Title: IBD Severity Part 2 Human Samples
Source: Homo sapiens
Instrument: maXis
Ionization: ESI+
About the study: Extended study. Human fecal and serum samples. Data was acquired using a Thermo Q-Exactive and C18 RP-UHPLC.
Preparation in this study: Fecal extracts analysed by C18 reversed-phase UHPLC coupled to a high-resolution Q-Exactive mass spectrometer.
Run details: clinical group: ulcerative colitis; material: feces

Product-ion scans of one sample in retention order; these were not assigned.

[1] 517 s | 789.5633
789.5626; 999,
787.5489; 500

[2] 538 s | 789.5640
789.5662; 999,
619.1839; 26

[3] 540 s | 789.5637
789.5639; 999,
520.2432; 30,
415.2829; 28,
787.5377; 27

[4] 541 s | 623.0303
623.0300; 999,
540.0058; 853,
477.9892; 282,
558.0200; 238,
455.9893; 143,
393.9688; 121,
475.9930; 109,
413.9750; 103,
415.9720; 95,
541.0107; 81,
355.0695; 61,
331.9478; 46,
559.0184; 46,
478.9858; 41

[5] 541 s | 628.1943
355.0712; 999,
223.0636; 611,
356.0696; 503,
299.0584; 314,
357.0698; 307,
285.0113; 245,
371.1096; 244,
266.9997; 236,
225.0436; 176,
300.0649; 172,
359.0259; 171,
73.0457; 137,
282.0494; 129,
341.0155; 129

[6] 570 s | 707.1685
707.1693; 999,
355.0666; 41,
357.0666; 35,
356.0651; 32,
361.0256; 17,
225.0634; 15,
286.0070; 14,
299.0651; 14,
431.0911; 13,
225.0400; 13,
301.0592; 12,
359.0639; 11,
201.1542; 10,
266.9942; 10

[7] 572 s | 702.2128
355.0694; 999,
299.0576; 785,
356.0712; 710,
223.0641; 549,
341.0132; 494,
359.0249; 475,
357.0695; 405,
429.0884; 310,
224.0614; 254,
285.0036; 246,
371.0930; 240,
430.0876; 236,
445.1258; 214,
300.0656; 212

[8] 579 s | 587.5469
587.5510; 999,
184.8902; 132,
123.0408; 101,
585.4321; 70,
475.9925; 60,
80.9489; 56,
381.9758; 56

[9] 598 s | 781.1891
781.1887; 999,
355.0699; 99,
356.0685; 90,
357.0658; 58,
223.0647; 37,
430.0892; 37,
429.0877; 35,
300.0623; 35,
373.0974; 34,
359.0270; 33,
299.0632; 33,
371.0961; 29,
372.1047; 28,
361.0198; 23

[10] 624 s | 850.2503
355.0682; 999,
371.1001; 555,
372.1013; 398,
429.0871; 367,
445.1199; 279,
356.0690; 262,
357.0692; 229,
359.0250; 206,
373.1063; 180,
430.0858; 171,
223.0655; 162,
281.0496; 154,
297.0832; 148,
300.0621; 148

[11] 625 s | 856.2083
856.2044; 999,
357.0672; 743,
356.0722; 427,
355.0716; 415,
373.1010; 352,
299.0641; 262,
359.0281; 221,
429.0865; 210,
372.0988; 196,
371.0985; 191,
431.0871; 187,
341.0177; 185,
358.0687; 164,
361.0352; 162

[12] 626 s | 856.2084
856.2093; 999,
355.0688; 435,
357.0702; 342,
356.0688; 295,
223.0644; 264,
371.1015; 248,
373.0977; 217,
372.0987; 147,
430.0896; 139,
358.0701; 122,
431.0883; 119,
299.0615; 105,
374.0974; 101,
301.0607; 94

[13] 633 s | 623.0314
623.0325; 999,
540.0062; 748,
477.9888; 297,
558.0126; 199,
393.9695; 141,
415.9761; 99,
455.9844; 86,
541.0046; 83,
475.9918; 76,
331.9537; 68,
333.9425; 63,
559.0187; 57,
413.9746; 41,
478.9675; 41

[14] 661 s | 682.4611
216.9205; 999,
108.0864; 650,
682.4693; 650,
218.9245; 595,
282.9326; 579,
680.5897; 555,
251.1219; 500,
443.1476; 484

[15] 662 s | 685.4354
685.4389; 999,
216.9222; 179,
682.1296; 112,
295.1475; 83,
237.1153; 74,
123.0402; 71,
293.1424; 56,
107.0112; 53

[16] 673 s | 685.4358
685.4367; 999,
137.0557; 6,
683.5884; 6,
209.0784; 6

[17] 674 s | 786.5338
124.0850; 999,
607.3895; 469,
663.4535; 444,
551.3352; 307,
664.4579; 176,
608.4109; 110,
552.3373; 109,
122.0942; 97,
784.5411; 96,
226.9421; 77,
665.4601; 76,
125.0889; 75,
495.2584; 70,
783.0507; 69

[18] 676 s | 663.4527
495.2652; 999,
551.3287; 622,
607.3932; 401,
552.3308; 330,
439.2067; 236,
496.2747; 221,
608.4036; 170,
663.4622; 133,
226.9484; 95,
497.2716; 54,
383.1389; 52,
440.2125; 50,
553.3330; 46,
609.3966; 45

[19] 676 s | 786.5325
124.0857; 999,
663.4525; 332,
122.0949; 284,
607.3955; 220,
664.4536; 164,
551.3250; 134,
608.3950; 87,
552.3376; 67,
783.1903; 61,
226.9506; 58,
125.0893; 54,
123.0883; 43

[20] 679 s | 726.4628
685.4366; 999,
686.4416; 429,
687.4427; 128

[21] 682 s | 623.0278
623.0313; 999,
540.0039; 977,
558.0283; 335,
477.9890; 291,
216.9235; 196,
226.9513; 170,
412.9789; 146,
280.8951; 135,
331.9593; 135,
415.9760; 132,
321.1641; 123,
288.9323; 121,
433.9958; 121,
221.1142; 119

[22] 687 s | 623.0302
623.0296; 999,
540.0054; 909,
216.9225; 343,
477.9816; 287,
226.9538; 275,
558.0258; 237,
621.2673; 209,
455.9796; 203,
331.9582; 164,
413.9853; 154,
193.0823; 138,
292.9164; 128,
619.4474; 122,
373.9630; 120

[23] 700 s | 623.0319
623.0333; 999,
540.0026; 680,
226.9496; 237,
148.9808; 131,
478.9858; 125,
216.9240; 123,
558.0232; 123,
395.9613; 122,
475.9822; 116,
303.1548; 105,
158.9627; 103,
620.4577; 103,
426.2078; 97,
291.1701; 94

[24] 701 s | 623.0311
623.0316; 999,
540.0081; 983,
477.9906; 423,
216.9211; 385,
393.9620; 329,
475.9990; 280,
158.9634; 275,
352.9305; 229,
558.0170; 226,
226.9561; 224,
541.0159; 218,
455.9868; 205,
336.9433; 178,
252.9714; 172

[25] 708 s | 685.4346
685.4355; 999,
158.9642; 75,
226.9496; 64,
137.0619; 38,
90.9726; 37,
683.6336; 37,
294.1407; 27,
216.9224; 24,
311.1452; 21,
283.1160; 21,
221.0782; 21,
224.1031; 21,
211.0890; 20,
620.9688; 19

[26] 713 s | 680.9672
226.9511; 999,
341.1567; 659,
679.4456; 525,
362.9270; 502,
678.4838; 450,
148.9803; 439,
309.1296; 433,
243.9389; 410,
352.8991; 393,
299.0371; 387,
351.1797; 381,
677.4575; 358

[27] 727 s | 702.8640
226.9512; 999,
158.9631; 252,
362.9282; 165,
294.9345; 149,
200.9486; 73,
90.9741; 72,
430.9132; 64

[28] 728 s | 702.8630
226.9505; 999,
362.9255; 216,
158.9629; 123,
430.9128; 123,
294.9373; 76,
90.9751; 40

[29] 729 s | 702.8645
226.9501; 999,
362.9256; 186,
158.9626; 134,
294.9380; 82,
430.9131; 78

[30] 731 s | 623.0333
623.0316; 999,
540.0062; 927,
558.0225; 248,
475.9909; 224,
477.9893; 216,
413.9762; 103,
541.0120; 97,
455.9911; 95,
393.9700; 87,
415.9680; 71,
287.9412; 64,
289.9411; 55,
64.9770; 51,
373.9689; 51

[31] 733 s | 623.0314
623.0339; 999,
540.0062; 777,
477.9884; 348,
558.0179; 217,
475.9928; 130,
393.9709; 108,
413.9735; 79,
455.9871; 77,
331.9499; 71,
541.0073; 64,
415.9655; 54,
414.9572; 50,
291.9403; 40,
353.9569; 37

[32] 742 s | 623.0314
623.0309; 999,
540.0066; 734,
477.9889; 302,
558.0168; 230,
455.9882; 123,
475.9948; 112,
393.9708; 86,
415.9715; 82,
413.9763; 72,
541.0080; 64,
289.9444; 38,
331.9526; 37,
351.9624; 37,
457.9763; 36

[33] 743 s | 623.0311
623.0314; 999,
540.0050; 821,
477.9878; 247,
558.0192; 247,
455.9876; 146,
475.9946; 122,
393.9679; 106,
541.0112; 96,
413.9737; 95,
415.9715; 76,
331.9499; 70
